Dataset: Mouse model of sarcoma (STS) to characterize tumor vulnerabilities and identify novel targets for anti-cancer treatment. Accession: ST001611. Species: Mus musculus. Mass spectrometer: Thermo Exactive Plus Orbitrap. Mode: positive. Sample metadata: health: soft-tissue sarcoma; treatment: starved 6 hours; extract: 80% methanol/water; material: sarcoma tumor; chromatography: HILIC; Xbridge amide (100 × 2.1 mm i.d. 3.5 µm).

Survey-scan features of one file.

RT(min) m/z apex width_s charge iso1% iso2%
1.54 134.060 7.8e5 9 1 8 -
1.70 299.259 5.8e5 6 1 18 -
1.72 279.232 2.2e6 6 1 20 -
1.72 277.217 7.5e5 6 1 19 -
1.72 295.227 5.9e5 7 1 19 -
1.74 376.260 1.0e7 8 1 22 3
1.74 421.318 2.4e6 9 1 25 3
1.74 288.106 1.2e6 7 1 18 4
1.74 339.290 6.3e5 6 1 18 -
1.74 316.137 5.7e5 8 1 18 -
1.74 337.274 5.2e5 6 1 21 -
1.76 393.286 2.1e7 8 1 23 3
1.76 206.067 2.8e6 8 1 8 8
1.76 215.158 1.9e6 8 1 12 4
1.76 232.170 1.8e6 8 1 17 -
1.76 272.201 1.4e6 9 1 20 -
1.76 149.024 8.8e5 9 1 7 -
1.76 452.322 7.8e5 8 1 24 -
1.76 246.098 6.7e5 7 1 12 10
1.76 414.216 6.7e5 9 1 15 -
1.76 307.217 6.5e5 8 1 27 -
1.76 405.290 5.6e5 7 1 23 -
1.76 218.067 5.2e5 8 - - -
1.78 116.053 9.6e5 8 - - -
1.78 167.994 6.4e5 7 - - -
1.78 119.049 5.7e5 8 1 11 -
1.80 387.181 2.5e7 7 1 24 3
1.80 174.128 2.1e7 8 1 13 1
1.80 187.127 1.4e7 7 1 9 4
1.80 404.207 1.4e7 7 1 23 8
1.80 225.196 1.0e7 7 1 13 1
1.80 300.160 7.7e6 8 1 20 2
1.80 432.238 6.0e6 8 1 25 4
1.80 229.137 4.3e6 7 1 12 5
1.80 105.070 3.2e6 7 1 7 -
1.80 267.123 2.6e6 7 1 15 -
1.80 278.248 2.4e6 7 1 19 -
1.80 178.036 2.2e6 7 1 5 9
1.80 88.022 1.7e6 9 1 3 5
1.80 347.248 1.6e6 9 1 23 -
1.80 121.065 1.4e6 7 1 7 -
1.80 296.259 1.2e6 8 1 20 -
1.80 306.280 1.0e6 8 1 23 -
1.80 360.326 6.8e5 7 1 27 -
1.80 203.122 6.8e5 6 - - -
1.80 348.290 5.6e5 8 1 26 -
1.80 202.123 5.4e5 7 1 12 -
1.80 91.054 5.3e5 9 - - -
1.80 220.046 5.2e5 7 - - -
1.80 294.243 4.8e5 8 1 19 -
1.82 331.217 1.7e7 7 1 25 3
1.82 199.181 6.9e6 7 1 12 -
1.82 371.249 2.1e6 8 1 27 3
1.82 243.128 7.9e5 7 1 9 -
1.82 409.162 7.4e5 7 1 23 -
1.82 256.170 5.9e5 6 1 17 -
1.82 425.136 4.9e5 8 1 23 -
1.82 298.275 4.9e5 8 1 20 -
1.84 280.264 7.1e6 11 1 19 2
1.84 221.075 1.4e6 11 1 12 -
1.84 179.064 1.2e6 6 1 11 -
1.84 263.237 6.7e5 12 1 21 -
1.84 306.243 5.7e5 11 1 25 -
1.84 228.196 5.4e5 7 - - -
1.86 171.149 2.6e7 8 1 10 -
1.86 175.090 5.8e5 6 - - -
1.88 213.160 1.6e7 10 1 12 -
1.88 440.316 7.2e5 16 1 34 -
1.88 504.338 5.0e5 16 1 39 -
1.90 226.180 7.2e5 6 - - -
1.94 165.051 1.5e6 10 1 5 15
1.94 157.134 7.4e5 18 1 9 -
1.94 258.149 6.7e5 18 1 18 -
1.96 118.086 4.7e6 22 1 6 1
1.96 98.975 2.5e6 10 1 8 -
1.96 142.035 2.1e6 10 1 4 15
1.96 124.024 1.8e6 10 1 4 16
1.96 140.002 1.5e6 10 1 13 -
1.96 320.259 8.2e5 16 1 21 -
1.96 194.118 7.7e5 25 - - -
1.96 163.039 7.2e5 17 1 10 -
1.96 316.212 7.1e5 18 1 16 -
1.96 101.071 6.8e5 22 - - -
2.02 300.290 1.1e7 17 1 19 2
2.02 350.305 8.9e5 17 1 22 -
2.02 327.337 5.6e5 10 - - -
2.04 282.279 1.9e7 13 1 20 2
2.04 256.264 2.3e6 15 1 17 2
2.04 563.551 8.8e5 11 1 40 7
2.10 308.295 1.9e6 13 1 21 -
2.16 220.118 1.5e6 21 1 9 -
2.18 326.306 2.0e6 20 1 21 6
2.24 328.321 2.8e7 12 1 22 2
2.24 123.055 2.5e7 9 1 7 -
2.26 362.342 2.5e6 12 1 24 3
2.26 352.321 1.2e6 11 1 22 3
2.26 425.374 1.0e6 11 1 23 4
2.29 284.295 9.0e6 10 1 19 2
2.31 310.311 7.0e6 11 1 21 2
2.37 359.316 7.8e5 10 1 20 -
2.43 338.342 5.4e6 12 1 25 3
2.47 101.060 1.8e6 6 1 8 -
2.49 112.896 8.0e5 11 - - -
2.51 259.191 4.9e6 12 1 14 1
2.51 129.055 3.0e6 12 1 6 1
2.51 364.358 2.2e6 11 1 25 4
2.51 111.044 1.7e6 6 1 6 -
2.51 147.065 1.3e6 12 - - -
2.51 241.180 1.3e6 12 1 16 -
2.53 371.316 9.0e7 12 1 24 3
2.53 388.342 1.2e7 12 1 24 3
2.53 416.374 2.2e6 16 1 26 5
2.53 83.049 1.3e6 13 1 5 -
2.53 354.337 9.6e5 12 1 21 3
2.57 393.298 2.1e6 13 1 23 -
2.59 409.272 2.2e6 13 1 24 5
2.63 112.896 1.2e6 9 - - -
2.63 453.405 5.7e5 11 1 31 5
2.67 143.118 1.4e6 5 - - -
2.67 114.091 8.5e5 6 1 7 -
2.67 117.102 7.5e5 5 - - -
2.67 108.056 7.3e5 5 - - -
2.67 100.076 6.4e5 5 - - -
2.69 123.055 2.4e8 4 1 7 -
2.69 426.358 5.8e7 5 1 28 -
2.69 424.342 3.3e7 5 1 26 -
2.69 400.342 3.2e7 5 1 24 3
2.69 398.327 1.7e7 6 1 23 -
2.69 428.375 5.7e6 5 1 30 4
2.69 452.374 2.6e6 5 1 30 -
2.69 454.390 2.4e6 5 1 32 -
2.69 89.071 1.9e6 6 - - -
2.69 422.327 1.7e6 5 1 27 -
2.69 256.851 1.2e6 3 3 46 -
2.69 627.535 9.7e5 6 1 51 12
2.69 448.342 7.2e5 5 1 28 -
2.69 187.144 6.9e5 5 - - -
2.69 80.050 5.9e5 4 - - -
2.69 450.358 5.5e5 5 1 26 -
2.70 124.059 2.3e7 7 1 2 -
2.70 396.311 5.5e6 6 1 22 -
2.70 384.772 8.9e5 6 2 49 -
2.70 131.082 7.6e5 6 - - -
2.70 836.544 6.4e5 6 1 44 24
2.70 493.364 5.9e5 7 1 32 -
2.70 313.330 5.3e5 17 - - -
2.70 485.359 5.2e5 7 1 26 -
2.72 239.149 2.1e6 7 1 10 -
2.72 195.123 1.0e6 7 1 8 -
2.72 300.202 7.8e5 7 - - -
2.72 283.175 6.2e5 7 1 14 -
2.74 372.311 6.5e6 5 1 23 3
2.74 568.340 3.6e6 7 1 34 -
2.74 173.075 5.1e5 6 - - -
2.76 370.295 9.9e6 6 1 23 -
2.76 312.327 2.3e6 15 - - -
2.76 243.183 1.6e6 9 1 6 -
2.76 344.228 5.2e5 6 1 13 -
2.78 544.341 3.5e6 6 1 29 -
2.78 227.176 1.6e6 7 1 12 -
2.78 298.097 8.9e5 7 1 13 -
2.80 368.280 3.0e6 6 1 22 -
2.80 526.293 2.6e6 7 1 29 -
2.80 480.345 2.1e6 7 1 25 4
2.84 520.340 6.8e6 12 1 27 -
2.84 464.314 1.2e6 8 1 25 -
2.86 118.086 1.6e6 14 - - -
2.86 466.330 1.3e6 8 1 26 4
2.86 184.074 6.5e5 16 1 5 -
2.86 502.293 5.2e5 6 1 28 -
2.88 522.356 5.1e6 12 1 28 -
2.88 344.280 3.6e6 6 1 20 2
2.88 438.298 2.8e6 6 1 24 3
2.90 153.066 5.3e5 6 - - -
2.92 524.371 2.7e7 10 1 29 5
2.94 442.353 4.6e6 7 1 26 -
2.94 342.264 1.2e6 7 1 22 -
2.94 510.356 7.1e5 7 1 28 4
2.96 104.107 5.6e5 21 1 7 -
2.98 496.340 5.1e7 8 1 27 5
2.98 153.066 8.1e5 5 - - -
3.00 440.337 1.9e6 8 1 28 -
3.00 518.322 1.2e6 10 1 27 -
3.02 494.325 1.3e6 7 1 27 -
3.04 482.325 2.3e6 10 1 25 5
3.06 416.338 1.0e6 7 1 23 4
3.06 258.149 8.8e5 14 1 19 -
3.06 482.361 6.4e5 7 1 27 4
3.08 366.373 2.0e6 18 1 26 3
3.08 153.066 1.5e6 9 1 7 -
3.10 454.293 1.9e6 9 1 22 4
3.10 414.322 1.8e6 7 1 26 -
3.14 316.249 1.7e6 9 1 18 2
3.14 118.086 1.5e6 42 - - -
3.19 192.160 5.1e5 15 1 10 -
3.21 242.100 1.2e6 14 1 10 1
3.21 314.233 4.9e5 9 1 18 -
3.28 139.050 6.2e5 5 - - -
3.30 386.291 7.2e5 10 1 22 -
3.39 384.275 5.7e5 9 1 22 -
3.54 440.410 6.1e5 24 1 28 -
3.56 804.554 4.7e6 23 1 51 -
3.58 139.050 1.2e6 9 1 7 -
3.60 220.118 1.1e7 10 1 10 1
3.62 830.569 8.5e6 22 1 53 -
3.62 288.217 1.6e6 11 1 15 1
3.62 788.523 9.4e5 24 1 50 14
3.62 754.538 5.5e5 29 1 45 -
3.62 360.275 4.9e5 10 1 22 2
3.73 137.046 5.0e5 4 - - -
3.77 780.554 4.8e6 28 1 48 -
3.77 730.539 1.8e6 26 1 45 -
3.79 118.086 1.5e6 17 - - -
3.85 171.149 8.6e5 117 - - -
3.88 137.046 1.1e7 8 1 7 -
3.94 114.066 3.2e6 5 - - -
3.96 137.046 1.4e7 12 1 6 -
3.99 138.049 8.0e5 9 - - -
3.99 88.076 5.0e5 18 - - -
4.03 115.070 7.2e5 7 - - -
4.12 756.554 7.3e6 33 1 46 -
4.12 703.575 3.4e6 24 1 42 11
4.12 118.086 1.6e6 102 - - -
4.12 89.618 8.0e5 14 - - -
4.14 114.066 2.6e7 10 1 4 -
4.18 227.125 9.1e5 18 1 8 -
4.23 268.104 8.8e5 20 1 11 -
4.29 332.243 5.6e5 16 1 20 2
4.36 89.618 1.2e6 24 - - -
4.40 806.569 3.0e7 42 1 50 -
4.40 89.730 7.9e5 30 - - -
4.47 89.618 1.6e6 18 - - -
4.54 280.275 9.8e5 7 1 15 -
4.58 372.243 6.9e5 7 1 27 5
4.61 324.244 5.7e5 7 1 21 -
4.65 260.186 3.0e6 19 1 13 1
4.65 832.585 2.6e6 32 1 53 -
4.65 252.244 1.5e6 6 1 15 -
4.65 398.259 7.9e5 7 1 28 5
4.70 294.254 1.5e6 6 1 18 2
4.72 86.951 8.0e5 21 1 2 -
4.75 226.228 6.4e5 7 1 14 -
4.77 224.212 1.4e6 7 1 14 -
4.79 89.618 5.2e5 6 - - -
4.84 198.197 3.2e6 7 1 11 -
4.84 185.111 1.2e6 7 1 10 4
4.96 130.159 3.4e6 4 1 12 -
4.98 182.191 1.6e6 7 1 13 -
5.01 84.284 1.0e6 8 - - -
5.03 782.569 1.8e7 45 1 49 -
5.03 732.554 6.3e6 44 1 44 10
5.03 808.581 5.5e6 76 1 48 14
5.03 86.951 9.7e5 26 - - -
5.03 790.573 8.4e5 44 1 52 -
5.03 171.149 6.3e5 45 - - -
5.03 112.051 5.8e5 26 1 4 -
5.05 170.165 4.2e6 7 1 10 -
5.05 184.073 7.1e5 90 - - -
5.13 155.154 5.4e5 10 1 9 -
5.15 212.176 2.5e6 8 1 11 -
5.15 240.102 5.9e5 27 - - -
5.17 137.046 5.8e6 7 1 7 -
5.27 84.285 1.5e6 7 - - -
5.27 86.951 6.6e5 19 - - -
5.31 84.396 7.2e5 10 - - -
5.33 758.569 3.1e7 48 1 46 12
5.33 84.285 1.6e6 17 - - -
5.38 137.046 9.5e6 21 1 6 -
5.38 269.088 1.3e6 25 1 11 -
5.47 84.396 6.9e5 17 - - -
5.54 784.584 7.0e6 61 - - -
5.54 786.591 8.7e5 62 1 19 -
5.54 731.606 8.5e5 45 1 47 -
5.61 785.588 3.4e6 57 - - -
5.61 84.285 1.2e6 22 - - -
5.64 246.170 1.8e6 30 1 12 1
5.83 171.149 4.8e5 9 - - -
6.17 118.086 8.8e5 9 - - -
6.17 111.092 5.9e5 29 - - -
6.27 118.086 8.8e5 8 - - -
6.27 137.046 5.3e5 19 - - -
6.30 120.081 1.4e6 6 - - -
6.30 166.086 1.1e6 4 - - -
6.35 178.134 6.0e5 16 1 10 -
6.37 112.051 1.5e6 25 1 4 1
6.37 171.149 6.5e5 84 - - -
6.40 118.086 8.5e5 6 - - -
6.44 834.601 2.1e6 38 1 53 17
6.44 111.092 6.7e5 40 1 6 -
6.44 244.093 6.0e5 25 1 9 -
6.51 734.570 1.4e6 31 1 44 12
6.54 166.086 1.2e7 11 - - -
6.54 188.071 4.0e6 19 1 12 -
6.54 205.097 2.8e6 19 1 12 1
6.54 202.180 2.5e6 19 1 12 -
6.56 86.096 1.7e6 36 - - -
6.63 166.086 1.3e7 9 1 10 -
6.63 120.081 1.2e7 22 1 0 -
6.63 760.585 3.3e6 32 1 45 12
6.63 121.084 1.0e6 22 1 4 -
6.63 103.054 9.7e5 22 1 9 -
6.69 232.154 1.5e7 14 1 12 1
6.69 132.102 1.4e7 8 1 7 -
6.69 137.046 5.8e5 20 - - -
6.71 86.096 6.9e6 6 1 0 -
6.75 267.059 1.0e6 11 1 11 -
6.77 132.102 2.1e7 6 1 7 -
6.77 86.096 8.5e6 8 1 0 -
6.82 146.118 7.5e5 9 1 9 -
6.86 137.046 6.6e5 28 - - -
6.88 142.035 1.5e6 12 - - -
6.88 230.139 5.6e5 9 1 11 -
6.93 140.002 9.5e5 16 - - -
6.93 158.013 5.1e5 12 - - -
6.95 150.113 5.1e5 7 1 7 -
6.97 86.097 8.4e6 7 1 6 -
6.97 276.181 1.3e6 8 1 13 -
6.97 189.074 9.2e5 11 1 7 -
6.99 132.102 1.6e7 15 1 0 -
6.99 100.112 7.4e6 8 1 7 -
7.02 136.062 1.4e6 29 1 5 -
7.02 246.095 1.2e6 9 1 7 2
7.04 224.113 7.4e5 9 1 8 -
7.08 118.086 7.3e7 5 1 0 -
7.08 165.051 1.7e6 17 1 5 -
7.10 218.139 1.2e7 8 1 11 1
7.10 150.058 6.4e6 10 1 6 4
7.10 119.090 4.2e6 9 1 2 -
7.10 140.068 3.9e6 8 1 6 1
7.10 257.147 2.6e6 8 1 10 -
7.10 133.032 2.3e6 10 1 5 5
7.10 235.165 1.3e6 7 1 10 -
7.10 156.042 7.8e5 8 1 7 -
7.10 104.053 6.5e5 10 1 4 5
7.13 144.102 2.3e6 8 1 6 -
7.13 118.082 5.8e5 9 - - -
7.15 98.975 2.8e6 18 1 2 1
7.15 142.035 2.3e6 17 1 4 14
7.15 140.002 2.0e6 14 1 4 -
7.15 124.024 2.0e6 14 1 4 -
7.15 158.013 6.2e5 14 - - -
7.15 118.083 5.2e5 7 - - -
7.17 194.118 8.1e5 23 1 9 -
7.19 126.022 2.0e8 5 - - -
7.21 128.018 2.4e7 5 - - -
7.21 168.044 5.7e6 7 1 3 4
7.23 143.049 6.9e6 5 - - -
7.23 138.055 2.8e6 8 1 8 -
7.23 74.096 1.6e6 3 - - -
7.25 148.004 2.8e6 11 - - -
7.27 126.022 6.3e8 8 1 0 5
7.27 251.037 9.1e7 8 1 4 9
7.27 626.081 3.2e7 8 1 18 22
7.27 501.066 3.1e7 8 1 11 16
7.27 127.025 1.4e7 10 - - -
7.27 108.011 1.0e7 9 1 2 4
7.27 876.110 6.5e6 7 1 39 31
7.27 751.095 5.5e6 7 1 37 28
7.27 127.021 4.8e6 10 - - -
7.27 74.097 3.8e6 6 1 6 -
7.27 813.603 2.5e6 7 1 70 22
7.27 127.019 2.2e6 10 - - -
7.27 689.089 1.5e6 7 1 61 17
7.27 697.102 1.4e6 7 2 42 -
7.27 759.609 1.4e6 7 1 51 -
7.27 814.105 1.2e6 7 2 151 -
7.27 768.122 1.1e6 7 1 74 25
7.27 751.597 1.1e6 6 1 57 14
7.27 629.079 1.0e6 8 - - -
7.27 626.582 1.0e6 7 1 49 10
7.27 876.612 8.9e5 6 1 74 25
7.27 518.093 8.8e5 7 1 13 15
7.27 630.073 6.6e5 8 1 7 -
7.27 822.117 6.5e5 7 - - -
7.27 823.116 6.2e5 6 1 33 -
7.27 884.625 5.4e5 7 2 56 -
7.27 768.623 5.1e5 7 1 58 27
7.28 376.051 1.1e7 8 1 7 12
7.28 182.081 7.0e6 7 1 9 -
7.28 688.588 4.2e6 7 1 61 20
7.28 72.081 2.3e6 3 1 10 -
7.28 136.076 2.1e6 8 1 8 -
7.28 165.055 1.6e6 8 1 12 41
7.28 698.100 1.0e6 6 1 24 -
7.28 123.044 8.6e5 7 - - -
7.28 252.035 6.6e5 8 - - -
7.28 563.574 5.7e5 8 1 46 9
7.28 398.034 5.5e5 9 - - -
7.28 270.010 5.4e5 10 - - -
7.28 773.077 5.4e5 9 1 19 33
7.28 634.594 5.4e5 8 2 51 -
7.28 760.110 5.3e5 7 2 134 -
7.30 387.036 1.1e6 9 2 34 -
7.30 126.014 9.5e5 10 - - -
7.30 395.025 8.8e5 9 - - -
7.30 398.021 7.7e5 10 1 20 24
7.30 388.035 5.4e5 10 1 20 -
7.30 119.049 5.1e5 8 - - -
7.32 118.086 1.4e7 8 1 6 -
7.32 72.081 4.8e6 6 1 5 -
